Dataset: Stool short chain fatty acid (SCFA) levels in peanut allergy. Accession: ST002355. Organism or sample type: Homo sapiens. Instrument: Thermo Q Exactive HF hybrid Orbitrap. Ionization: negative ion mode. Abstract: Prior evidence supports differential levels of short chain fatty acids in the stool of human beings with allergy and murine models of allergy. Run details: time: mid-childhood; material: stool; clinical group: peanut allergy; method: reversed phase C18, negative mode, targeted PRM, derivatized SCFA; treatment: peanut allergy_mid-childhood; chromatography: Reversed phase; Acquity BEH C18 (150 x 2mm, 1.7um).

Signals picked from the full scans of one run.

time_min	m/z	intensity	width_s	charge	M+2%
8.83	184.8952	9.5e3	11	-	-
8.83	347.0141	8.4e3	2	-	-
8.83	174.9145	8.3e3	12	-	-
8.83	207.0249	7.6e3	2	-	-
8.83	207.8777	7.1e3	10	-	-
8.83	202.9971	6.6e3	5	-	-
8.83	181.9755	1.4e4	44	-	-
8.83	174.9979	8.7e3	8	-	-
8.83	307.8910	8.1e3	29	-	-
8.83	405.0012	7.0e3	7	-	-
8.84	190.9933	2.3e4	9	-	-
8.84	455.0967	8.7e3	2	-	-
8.84	283.9473	8.1e3	23	-	-
8.84	154.9955	7.8e3	8	-	-
8.85	306.9826	1.6e4	9	-	-
8.85	292.0945	1.2e4	2	-	-
8.85	260.9970	1.1e4	14	-	-
8.85	338.1001	7.4e3	2	-	-
8.85	183.0068	7.0e3	8	-	-
8.85	153.0161	6.1e3	2	-	-
8.85	305.0073	2.5e4	36	-	-
8.85	253.1085	7.1e3	11	-	-
8.85	188.9327	7.0e3	1	-	-
8.85	162.9982	6.3e3	2	-	-
8.85	352.8726	6.0e3	4	-	-
8.85	382.9992	5.9e3	4	-	-
8.86	299.0326	6.8e3	6	-	-
8.86	361.9158	6.7e3	2	-	-
8.87	369.9475	9.3e3	2	-	-
8.87	259.9342	7.2e3	13	-	-
8.87	208.0726	7.1e3	15	-	-
8.87	235.9910	1.8e4	4	-	-
8.88	277.0118	1.3e4	22	-	-
8.88	261.8928	6.9e3	8	-	-
8.88	166.9262	9.4e3	21	-	-
8.88	217.0293	7.9e3	11	-	-
8.88	181.0113	5.9e3	3	-	-
8.89	164.9282	9.1e3	3	-	-
8.89	250.1452	8.2e3	33	-	-
8.89	377.0450	6.9e3	13	-	-
8.89	235.8618	2.1e4	13	-	-
8.89	201.9059	1.3e4	59	-	-
8.89	174.9976	9.4e3	3	-	-
8.89	226.9006	7.3e3	9	-	-
8.89	189.8886	6.4e3	4	-	-
8.90	162.9983	6.6e3	3	-	-
8.90	220.9843	6.0e3	4	-	-
8.90	181.0092	7.3e3	7	-	-
8.90	272.9971	7.0e3	3	-	-
8.91	188.9327	6.1e3	3	-	-
8.91	209.9188	6.0e3	3	-	-
8.91	294.0105	1.4e4	26	-	-
8.91	322.1414	7.6e3	2	-	-
8.91	343.9066	7.2e3	19	-	-
8.91	185.0063	6.8e3	6	-	-
8.92	158.8924	6.6e3	17	-	-
8.92	418.9972	6.3e3	3	-	-
8.92	229.9941	1.1e4	26	-	-
8.92	159.1020	8.1e3	11	-	-
8.92	217.0093	7.2e3	2	-	-
8.92	362.9416	6.9e3	3	-	-
8.92	229.9011	6.1e3	1	-	-
8.93	488.8295	8.6e3	8	-	-
8.93	339.0286	7.0e3	2	-	-
8.93	433.0126	8.7e3	18	-	-
8.93	251.8225	6.7e3	10	-	-
8.93	314.8512	6.2e3	3	-	-
8.93	161.8934	6.0e3	3	-	-
8.93	237.0769	5.8e3	2	-	-
8.94	218.8538	6.9e3	10	-	-
8.94	324.8594	6.3e3	2	-	-
8.94	405.0012	6.1e3	3	-	-
8.94	186.9291	6.0e3	5	-	-
8.95	174.9974	1.0e4	7	-	-
8.95	429.8605	6.3e3	7	-	-
8.95	312.9734	1.3e4	9	-	-
8.95	403.8791	9.1e3	28	-	-
8.95	375.0293	6.9e3	9	-	-
8.95	333.8988	6.5e3	10	-	-
8.95	427.0054	5.9e3	4	-	-
8.96	342.8254	9.0e3	47	-	-
8.96	452.1951	7.9e3	2	-	-
8.96	277.0309	6.3e3	3	-	-
8.96	451.0234	5.8e3	2	-	-
8.97	228.9637	6.6e3	5	-	-
8.97	237.1109	1.5e4	4	-	-
8.97	221.9028	8.3e3	11	-	-
8.97	233.9470	7.6e3	1	-	-
8.97	186.9984	7.4e3	8	-	-
8.97	184.8951	7.1e3	7	-	-
8.97	234.9837	6.9e3	6	-	-
8.97	235.0037	8.9e3	11	-	-
8.97	272.9809	6.8e3	4	-	-
8.97	305.9184	6.3e3	3	-	-
8.97	195.0072	5.8e3	3	-	-
8.98	286.9128	7.6e3	10	-	-
8.98	229.9011	6.8e3	3	-	-
8.98	254.8924	6.6e3	2	-	-
8.98	197.0029	6.6e3	1	-	-
8.98	235.9903	2.0e4	9	-	-
